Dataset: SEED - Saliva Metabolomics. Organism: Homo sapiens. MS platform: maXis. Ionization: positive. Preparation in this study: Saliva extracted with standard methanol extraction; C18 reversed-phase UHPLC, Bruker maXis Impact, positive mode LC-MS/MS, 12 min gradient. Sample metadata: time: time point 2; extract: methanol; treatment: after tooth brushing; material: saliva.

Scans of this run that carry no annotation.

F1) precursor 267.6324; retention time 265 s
110.0693 100
83.0602 12
131.0006 12
93.0438 12
84.0802 9
136.0743 9
120.0786 7
231.1174 6
149.0106 6
175.1154 5
111.0714 4
225.0939 4
176.1152 4
134.0695 4
91.0548 3
129.0999 3
95.0612 3
176.0792 3

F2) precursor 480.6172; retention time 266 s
133.0835 100
89.0583 60
110.0690 56
177.1085 44
144.0740 38
166.0868 23
102.0666 19
120.0794 16
129.1003 14
146.0918 12
437.2245 12
188.0980 12
80.0537 12
87.0447 11
73.0274 10
115.0856 10
188.0656 10
231.1200 9

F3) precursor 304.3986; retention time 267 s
110.0695 100
120.0787 33
84.0798 14
93.0433 13
129.1015 10
176.1158 10
83.0585 9
231.1204 8
175.1151 8
167.0888 7
136.0737 6
111.0732 6
194.0904 5
103.0523 5
225.0950 5
239.1097 5
176.0791 5
70.0648 4

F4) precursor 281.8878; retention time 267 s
110.0693 100
93.0432 15
176.1154 13
111.0720 8
176.0781 7
83.0600 6
231.1202 6
120.0795 6
81.0440 5
122.0690 5
84.0803 5
225.0962 5
121.0394 4
232.1371 4
129.0997 4
239.1057 4
82.0520 4
194.0900 4

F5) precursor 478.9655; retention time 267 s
110.0702 100
133.0834 53
177.1094 46
89.0589 42
129.0994 31
102.0633 19
120.0791 18
84.0787 15
136.0733 15
239.1054 14
166.0864 12
134.0863 12
87.0439 11
231.1170 9
232.1181 9
378.6744 9
166.0571 9
124.0788 8

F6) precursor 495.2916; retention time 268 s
133.0833 100
89.0585 84
177.1088 67
110.0695 26
144.0743 23
221.1345 19
166.0866 16
102.0660 16
124.0785 16
225.0934 15
155.0944 13
131.0694 13
80.0534 9
86.0949 9
73.0280 9
129.1000 8
134.0851 8
393.2018 7

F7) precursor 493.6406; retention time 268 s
133.0837 100
89.0584 67
177.1088 45
110.0703 23
124.0781 22
225.0939 20
136.0725 20
144.0738 19
221.1339 16
102.0655 15
129.0996 13
146.0906 11
178.1106 10
166.0859 10
235.1126 9
80.0531 9
86.0957 8
73.0269 8

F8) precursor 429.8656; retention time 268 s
110.0693 100
231.1210 22
225.0942 15
159.0896 13
239.1080 11
267.1049 9
111.0721 8
277.1337 7
176.1163 7
130.0628 7
395.1939 6
93.0450 6
378.1733 6
208.0666 6
136.0754 6
197.0989 5
288.1994 5
175.1144 5

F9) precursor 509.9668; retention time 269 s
133.0834 100
89.0588 77
177.1092 58
144.0743 27
102.0655 19
73.0283 18
124.0786 14
166.0865 13
221.1339 12
155.0949 10
188.1002 10
110.0693 10
136.0725 9
129.0995 9
146.0921 7
87.0433 7
80.0532 7
437.2243 7

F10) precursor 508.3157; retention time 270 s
133.0834 100
89.0587 71
177.1092 50
144.0746 27
102.0663 18
124.0787 17
166.0874 13
221.1334 12
146.0918 12
110.0682 11
80.0539 10
136.0747 10
87.0422 9
481.2558 9
73.0282 8
188.0999 8
134.0870 8
86.0941 8

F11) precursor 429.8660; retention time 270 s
110.0694 100
231.1196 17
159.0891 16
111.0725 9
225.0923 8
288.1983 8
267.1055 8
86.0942 8
120.0792 7
84.0802 7
239.1041 7
176.1147 7
395.2061 7
129.0995 7
70.0641 6
277.1365 6
136.0727 6
334.1573 6

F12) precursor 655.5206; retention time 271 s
136.0735 100
110.0696 26
275.1200 17
133.0577 15
137.0766 12
248.0840 12
231.0578 10
119.0480 9
258.0940 9
466.2104 8
129.0995 8
588.2644 7
251.0991 6
213.0452 6
202.0787 5
91.0529 5
279.0928 5
202.1052 5

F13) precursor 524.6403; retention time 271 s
136.0738 100
133.0836 88
89.0586 40
177.1086 36
110.0691 32
102.0660 19
144.0746 19
124.0778 14
221.1328 13
137.0781 12
80.0534 11
91.0528 10
119.0469 10
146.0909 8
275.1188 8
166.0876 8
131.0686 7
120.0788 6

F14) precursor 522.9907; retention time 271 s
136.0734 100
133.0834 57
177.1085 44
89.0587 38
110.0697 25
102.0652 12
144.0755 11
120.0788 10
91.0530 9
275.1179 9
119.0485 9
188.0999 9
221.1362 9
80.0531 8
258.0954 7
129.1007 7
137.0755 7
225.0933 7

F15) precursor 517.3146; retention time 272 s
133.0839 100
89.0592 51
177.1090 30
110.0677 26
129.0998 22
86.0960 19
84.0794 19
155.0956 18
102.0663 17
124.0782 17
144.0750 16
136.0737 12
134.0866 10
73.0271 10
87.0424 9
84.0440 9
199.0998 8
244.1251 8

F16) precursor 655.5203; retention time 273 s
136.0735 100
110.0696 30
275.1198 18
133.0577 16
248.0827 10
466.2086 10
258.0932 10
231.0563 9
137.0772 8
129.1004 8
119.0467 8
87.0543 7
279.0893 7
588.2671 7
251.0987 6
259.0970 6
202.1038 6
91.0534 5

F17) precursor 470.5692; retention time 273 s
225.0930 100
110.0698 95
136.0739 55
372.1608 53
132.1004 45
235.1144 45
86.0952 44
208.0669 35
120.0792 33
197.0999 31
207.1198 28
166.0582 24
179.0896 23
226.0964 20
152.0788 20
155.0808 20
277.1121 17
424.6976 16

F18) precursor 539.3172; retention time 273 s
133.0837 100
89.0587 61
177.1095 54
124.0780 22
144.0748 21
102.0654 19
221.1331 13
166.0863 13
110.0696 12
129.1008 12
80.0540 12
155.0959 11
146.0911 10
525.2726 8
188.0995 7
136.0732 6
120.0783 6
178.1134 5

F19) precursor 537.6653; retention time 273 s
133.0838 100
89.0588 70
177.1085 56
102.0666 26
124.0784 25
80.0537 14
110.0706 13
221.1343 13
144.0743 13
155.0953 13
166.0871 12
87.0427 12
146.0920 11
129.0985 10
73.0265 7
134.0873 7
136.0741 6
199.1221 5

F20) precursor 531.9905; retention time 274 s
110.0698 100
89.0584 76
133.0843 76
225.0932 54
136.0736 48
120.0783 35
129.0998 27
102.0657 25
235.1133 24
80.0539 22
155.0793 22
166.0581 21
177.1087 21
70.0630 19
208.0674 16
501.1993 16
263.1328 15
221.1340 14

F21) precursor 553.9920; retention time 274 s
133.0837 100
89.0584 68
177.1084 46
144.0743 24
102.0656 19
124.0786 19
166.0867 17
221.1339 13
87.0426 12
146.0911 9
80.0542 7
129.0995 7
136.0742 7
134.0862 7
155.0955 7
188.0992 6
73.0273 6
90.0619 6

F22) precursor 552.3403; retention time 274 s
133.0840 100
89.0584 61
177.1089 54
124.0783 21
102.0660 20
144.0742 20
166.0868 15
221.1346 14
146.0914 12
136.0745 11
129.1007 11
87.0434 10
134.0872 9
110.0693 8
73.0283 7
525.2762 6
80.0531 5
188.0989 5

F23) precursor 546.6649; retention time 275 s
133.0832 100
89.0593 65
177.1084 54
136.0738 27
129.0997 22
102.0648 20
73.0284 20
110.0692 17
87.0424 14
124.0782 13
80.0539 12
437.2261 10
134.0882 10
84.0799 9
168.1040 8
155.0975 8
221.1381 7
143.1150 7

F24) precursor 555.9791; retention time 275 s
133.0834 100
89.0583 97
177.1089 47
102.0668 35
124.0779 20
144.0748 19
146.0912 18
136.0725 17
80.0531 15
110.0711 12
221.1320 11
155.0965 11
129.0992 10
120.0794 9
73.0284 8
166.0853 8
87.0430 7
190.1183 6

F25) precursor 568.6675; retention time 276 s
133.0835 100
89.0584 60
177.1084 60
124.0784 33
144.0741 23
102.0659 21
221.1329 17
166.0867 14
87.0427 13
155.0961 11
131.0674 11
80.0535 8
134.0881 8
175.0907 7
146.0906 7
188.0993 7
199.1194 7
73.0281 7

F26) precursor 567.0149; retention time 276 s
133.0835 100
89.0584 69
177.1083 43
124.0784 33
102.0658 29
221.1335 17
80.0542 13
144.0738 12
73.0280 11
87.0427 11
146.0907 10
155.0953 9
134.0872 8
166.0879 8
131.0668 7
175.0933 7
110.0681 6
129.0990 5

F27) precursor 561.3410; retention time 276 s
89.0585 100
133.0831 82
177.1082 67
102.0658 45
124.0783 43
110.0701 24
87.0428 22
73.0281 22
146.0915 15
155.0962 15
131.0681 14
80.0528 13
129.0994 13
144.0744 11
86.0963 10
120.0785 8
134.0864 8
166.0891 8

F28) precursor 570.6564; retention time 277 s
133.0835 100
89.0584 68
177.1095 47
102.0658 25
80.0522 23
144.0739 22
124.0774 22
221.1330 15
73.0272 14
136.0732 10
166.0875 10
146.0908 9
129.0993 9
188.0982 9
87.0441 8
155.0949 8
134.0876 8
86.0962 8

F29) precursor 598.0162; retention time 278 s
133.0831 100
89.0583 69
177.1083 49
144.0741 23
124.0786 20
221.1337 19
166.0865 17
102.0657 16
146.0912 12
155.0964 11
188.0993 10
87.0429 8
80.0532 7
210.1129 6
134.0869 6
178.1120 5
199.1205 4
331.1664 4

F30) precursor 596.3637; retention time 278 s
133.0836 100
177.1087 61
89.0587 58
144.0735 28
124.0783 24
221.1338 20
166.0878 16
102.0663 14
155.0956 14
146.0912 13
87.0437 8
188.0988 7
134.0873 7
80.0536 6
265.1590 5
175.0929 5
131.0682 5
168.1035 5
